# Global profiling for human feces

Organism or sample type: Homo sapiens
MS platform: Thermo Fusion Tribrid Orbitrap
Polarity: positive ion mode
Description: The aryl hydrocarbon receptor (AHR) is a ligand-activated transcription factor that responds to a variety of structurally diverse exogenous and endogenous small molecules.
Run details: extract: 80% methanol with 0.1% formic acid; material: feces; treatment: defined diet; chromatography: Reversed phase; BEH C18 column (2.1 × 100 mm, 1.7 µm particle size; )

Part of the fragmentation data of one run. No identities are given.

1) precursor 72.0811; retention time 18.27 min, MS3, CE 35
M/Z:
51.051; 55.055; 57.057; 72.081
RA:
28; 43; 33; 100

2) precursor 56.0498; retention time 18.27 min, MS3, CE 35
M/Z:
51.212; 51.801; 53.014; 54.356; 56.050
RA:
43; 53; 45; 61; 100

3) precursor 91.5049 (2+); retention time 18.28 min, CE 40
M/Z:
51.714; 59.931; 76.319; 98.008; 107.106; 118.968; 178.279
RA:
25; 100; 25; 40; 28; 37; 48

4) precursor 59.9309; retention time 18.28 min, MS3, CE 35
M/Z:
50.981; 51.436; 52.487; 52.699; 53.508; 54.520; 55.382; 57.290
RA:
85; 98; 82; 81; 86; 96; 82; 100

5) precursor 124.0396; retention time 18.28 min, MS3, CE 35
M/Z:
51.154; 71.667; 78.034; 80.050; 83.061; 96.045; 124.040
RA:
10; 9; 33; 45; 11; 12; 100

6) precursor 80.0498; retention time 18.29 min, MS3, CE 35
M/Z:
53.039; 80.050
RA:
14; 100

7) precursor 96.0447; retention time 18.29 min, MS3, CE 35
M/Z:
53.558; 58.753; 64.071; 64.078; 65.378; 78.035; 96.044
RA:
8; 8; 9; 9; 8; 12; 100

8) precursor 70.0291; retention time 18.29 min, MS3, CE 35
M/Z:
50.373; 51.538; 54.537; 57.605; 57.674; 62.673; 65.450; 65.726; 66.253; 67.580
RA:
83; 84; 92; 91; 89; 94; 99; 79; 96; 100

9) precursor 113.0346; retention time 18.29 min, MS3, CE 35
M/Z:
51.136; 65.619; 76.836; 113.032
RA:
94; 94; 100; 92

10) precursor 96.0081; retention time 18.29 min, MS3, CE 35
M/Z:
50.243; 54.779; 58.882; 62.114; 65.616; 68.014; 68.309; 68.743; 74.350; 88.447
RA:
90; 90; 87; 89; 97; 100; 90; 89; 87; 88

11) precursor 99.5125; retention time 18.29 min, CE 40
M/Z:
57.045; 71.037; 86.951
RA:
100; 85; 82

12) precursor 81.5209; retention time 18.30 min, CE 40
M/Z:
51.944; 53.039; 56.965
RA:
6; 9; 100
